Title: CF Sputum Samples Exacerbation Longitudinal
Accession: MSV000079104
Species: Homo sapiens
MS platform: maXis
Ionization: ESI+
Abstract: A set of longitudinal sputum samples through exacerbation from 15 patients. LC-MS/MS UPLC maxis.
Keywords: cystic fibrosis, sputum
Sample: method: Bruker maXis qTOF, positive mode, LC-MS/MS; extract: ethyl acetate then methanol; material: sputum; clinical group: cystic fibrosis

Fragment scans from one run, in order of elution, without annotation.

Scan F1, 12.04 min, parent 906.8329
226.954 999
430.922 739
566.891 677
362.931 674
634.877 422
498.900 402
567.888 269
431.924 246
336.926 243
351.040 212

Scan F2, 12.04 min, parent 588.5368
588.539 999
136.114 152
200.956 142
192.934 100
254.949 97
342.870 97
371.165 92
226.951 85
319.196 85
178.101 82

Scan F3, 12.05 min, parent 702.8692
226.953 999
362.930 326
430.915 132
363.933 114
158.968 109
227.954 68
294.944 63
364.972 53
366.907 51
245.243 50

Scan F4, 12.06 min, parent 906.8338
430.918 999
226.952 905
498.905 597
362.929 591
566.896 518
158.964 255
634.873 173
211.101 171
569.930 163
283.036 158

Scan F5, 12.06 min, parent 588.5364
588.537 999
226.956 342
453.165 130
550.370 128
406.913 118
199.963 110
336.950 110
404.924 105
90.977 102
158.963 102

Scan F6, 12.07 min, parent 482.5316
482.533 999
254.288 252
464.519 207
480.510 134
422.201 131
159.966 129
480.541 127
480.441 118
135.004 114
230.257 114

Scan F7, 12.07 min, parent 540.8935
200.953 999
135.003 477
337.021 243
254.282 224
282.319 208
538.475 195
162.940 191
197.975 188
493.561 178
132.986 172

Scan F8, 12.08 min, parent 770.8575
226.953 999
362.930 751
430.919 442
184.074 188
294.938 142
363.934 140
498.909 85
183.093 82
158.964 81
567.880 79

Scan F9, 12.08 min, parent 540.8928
200.953 999
135.002 370
158.962 244
270.979 189
226.951 179
538.579 160
282.310 147
197.975 142
308.863 110
336.926 108

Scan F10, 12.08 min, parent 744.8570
336.927 999
226.955 937
472.904 666
200.951 615
362.925 615
183.097 418
265.964 418
681.378 418
498.900 412
605.556 395

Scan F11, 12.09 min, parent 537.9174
129.989 999
226.954 501
200.955 450
265.963 350
158.966 347
197.972 317
198.000 251
295.140 229
283.282 225
325.251 210

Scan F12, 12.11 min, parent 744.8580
472.906 999
226.949 760
404.916 489
200.949 438
430.916 423
474.946 416
540.893 340
227.958 286
336.931 282
605.543 282

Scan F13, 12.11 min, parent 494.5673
494.567 999
144.145 186
256.301 155
357.151 153
158.956 135
492.384 135
116.051 130
270.319 123
150.127 121
255.117 117

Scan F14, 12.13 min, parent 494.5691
494.571 999
158.965 144
172.115 144
243.948 140
427.328 140
240.229 135
357.159 133
492.300 120
205.123 110
300.335 106

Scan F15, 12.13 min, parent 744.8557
226.955 999
540.899 832
404.919 793
200.960 759
472.900 681
336.928 636
362.931 519
469.919 508
294.941 463
473.916 374

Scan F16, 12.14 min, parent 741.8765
226.950 999
336.928 602
200.955 447
158.966 428
265.963 428
430.912 358
404.917 320
129.988 266
401.943 263
183.094 228

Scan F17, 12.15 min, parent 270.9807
135.004 999
104.061 487
257.122 307

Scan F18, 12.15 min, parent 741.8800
265.963 999
336.930 620
200.954 386
226.952 346
404.915 325
201.957 296
502.878 274
401.943 270
266.970 231
264.940 227

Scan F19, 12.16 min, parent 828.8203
362.932 999
226.953 955
158.963 722
378.920 704
420.891 641
270.124 616
608.868 547
486.914 471
185.087 452
352.904 434

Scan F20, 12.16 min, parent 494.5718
494.571 999
172.115 174
135.002 171
265.138 168
270.283 160
385.179 160
227.962 142
379.233 142
382.049 139
226.950 134

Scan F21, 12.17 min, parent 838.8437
430.916 999
226.953 867
362.928 708
498.909 319
158.966 168
431.919 150
363.938 134
432.912 127
566.890 126
294.951 115

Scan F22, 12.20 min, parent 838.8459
430.920 999
362.929 998
226.953 569
294.940 254
566.899 204
295.944 184
498.903 170
431.915 155
363.931 119
430.979 110

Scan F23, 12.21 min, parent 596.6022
596.600 999
226.952 503
311.300 352
283.272 328
341.364 308
528.333 308
371.154 264
158.966 240
340.358 232
563.534 224

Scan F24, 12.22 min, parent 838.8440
430.919 999
362.929 700
226.953 550
498.902 252
294.943 207
363.933 119
431.912 105
158.965 100
200.955 93
227.956 93

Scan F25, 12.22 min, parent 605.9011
200.953 999
226.954 626
197.975 360
158.968 265
265.966 262
603.420 213
129.986 206
434.890 206
227.956 177
461.400 170

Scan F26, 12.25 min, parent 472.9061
200.951 999
135.001 887
226.953 814
266.967 427
336.924 387
201.945 382
265.965 370
198.999 348
385.136 337
129.990 326

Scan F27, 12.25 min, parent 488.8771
158.966 999
226.953 774
449.271 729
218.928 594
298.923 549
172.128 540
279.172 540
445.315 540
159.006 513
129.990 504

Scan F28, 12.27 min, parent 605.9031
200.954 999
265.970 765
226.954 706
336.928 628
129.989 487
158.963 464
603.399 338
331.157 227
237.114 219
264.934 212

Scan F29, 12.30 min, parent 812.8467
150.129 999
401.940 232
472.910 229
226.951 225
809.589 154
362.937 150
151.134 145
135.103 142
540.897 128
294.928 122

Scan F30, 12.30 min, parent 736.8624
226.954 999
362.930 653
667.536 631
702.876 506
430.919 402
668.551 372
336.923 342
396.930 298
430.914 298
367.184 294

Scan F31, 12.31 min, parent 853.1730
853.174 999
184.075 368
226.951 368
447.905 304
670.836 275
270.979 249
378.920 235
362.937 200
448.900 200
192.171 177

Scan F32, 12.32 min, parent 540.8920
200.953 999
158.968 639
226.949 379
129.986 338
123.042 278
221.123 225
230.994 225
336.931 199
136.010 180
398.879 177

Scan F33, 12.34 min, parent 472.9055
200.955 999
158.966 886
135.001 711
129.992 577
226.948 556
132.984 520
374.867 335
370.862 288
130.992 278
153.011 273

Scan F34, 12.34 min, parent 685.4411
685.442 999
226.950 616
158.965 447
122.097 333
298.921 292
430.918 278
463.099 278
464.118 274
197.975 265
150.127 255

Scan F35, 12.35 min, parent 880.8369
540.906 999
200.949 945
605.905 936
608.882 792
294.940 756
226.955 720
430.911 702
634.890 657
404.919 603
540.875 585

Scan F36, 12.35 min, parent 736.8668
226.953 999
158.965 506
362.931 382
381.290 373
535.917 262
592.572 253
396.882 249
430.918 249
191.179 226
394.238 226

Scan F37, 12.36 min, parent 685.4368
685.440 999
158.965 309
226.950 278
284.938 160
151.131 155
129.990 153
401.941 153
420.881 134
148.980 127
139.072 125

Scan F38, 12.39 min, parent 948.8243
673.888 999
226.953 773
608.885 595
744.875 588
540.907 561
362.935 540
880.841 506
636.870 500
860.774 445
946.669 445

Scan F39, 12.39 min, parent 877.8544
226.954 999
537.905 714
184.075 645
217.101 608
608.890 552
472.913 546
809.600 540
469.927 509
538.930 478
430.924 465

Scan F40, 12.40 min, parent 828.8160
362.926 999
226.952 862
556.868 622
566.891 588
472.891 554
693.845 534
216.928 506
164.145 417
406.985 410
265.963 397

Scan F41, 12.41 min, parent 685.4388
685.437 999
226.952 544
680.864 190
265.960 174
175.036 171
294.962 169
233.108 158
351.935 155
135.007 153
191.036 150

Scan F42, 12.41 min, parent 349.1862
349.186 999
91.057 364
213.013 351
305.163 344
256.260 324
261.144 318
284.122 258
288.882 258
289.170 212
319.185 212

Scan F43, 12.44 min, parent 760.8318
226.954 999
158.965 389
265.967 245
362.933 242
184.073 222
336.932 222
275.028 196
183.091 193
401.950 193
216.970 189

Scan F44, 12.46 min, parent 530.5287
530.530 999
226.953 415
158.963 255
132.989 227
227.073 194
227.956 169
357.885 166
175.038 163
261.164 157
200.950 145

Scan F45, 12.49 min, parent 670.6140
670.611 999
226.952 874
667.521 594
158.963 380
294.939 347
329.240 317
265.961 299
311.295 273
132.993 265
201.971 262

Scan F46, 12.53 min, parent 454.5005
454.504 999
436.491 218
254.284 125
258.287 124
282.315 121
253.036 95
200.960 92
452.394 85
322.865 83
226.251 81

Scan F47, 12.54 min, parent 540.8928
200.954 999
129.989 321
226.948 282
135.002 264
158.964 233
484.274 169
402.984 157
123.040 145
270.983 142
255.286 140

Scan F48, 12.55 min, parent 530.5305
530.532 999
158.966 374
226.953 205
150.124 190
243.948 177
528.662 162
138.090 139
197.074 137
328.158 134
189.050 126

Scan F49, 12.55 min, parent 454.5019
454.500 999
226.256 181
255.291 181
436.494 176
198.227 169
282.322 156
254.289 155
125.093 143
437.491 118
413.260 117

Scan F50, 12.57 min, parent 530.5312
530.530 999
226.951 288
488.483 273
158.965 200
158.026 125
216.935 120
358.251 118
277.188 110
254.984 103
416.889 101

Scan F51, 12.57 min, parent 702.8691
226.953 999
362.930 203
294.940 161
430.913 94
158.965 61
339.284 52
136.010 41
296.955 39
540.886 38
227.958 36

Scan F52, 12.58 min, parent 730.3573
730.361 999
591.501 701
686.443 583
339.295 506
337.273 501
687.449 408
352.907 351
430.914 314
216.926 277
319.178 257

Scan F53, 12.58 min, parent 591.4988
591.498 999
298.916 221
249.069 204
226.950 177
431.063 177
387.154 155
589.537 155
550.608 149
217.105 141
347.262 130

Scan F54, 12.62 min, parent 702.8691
226.954 999
362.929 247
158.966 211
430.918 125
294.941 90
227.954 82
184.076 68
363.923 48
402.964 42
365.931 42

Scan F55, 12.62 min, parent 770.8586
362.931 999
226.953 941
430.921 481
294.940 227
184.072 153
498.902 116
431.929 115
158.969 112
227.957 109
768.597 109

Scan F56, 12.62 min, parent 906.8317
430.919 999
498.904 546
566.897 480
226.954 461
362.928 413
158.963 240
499.918 215
634.880 202
590.017 188
381.088 144

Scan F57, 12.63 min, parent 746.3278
336.932 999
183.087 927
270.982 706
226.954 596
200.955 582
404.916 472
605.554 393
184.075 376
362.931 317
709.379 255

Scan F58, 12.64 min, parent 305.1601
91.053 999
305.162 933
213.246 512
212.239 495
288.169 314

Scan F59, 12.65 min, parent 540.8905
200.954 999
226.954 671
254.288 405
135.004 278
492.561 278
265.964 234
197.979 225
207.135 201
296.331 192
295.947 183

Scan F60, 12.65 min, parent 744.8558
472.907 999
226.956 408
540.889 391
362.928 224
605.548 206
184.072 204
474.933 194
469.930 189
401.939 181
336.926 179
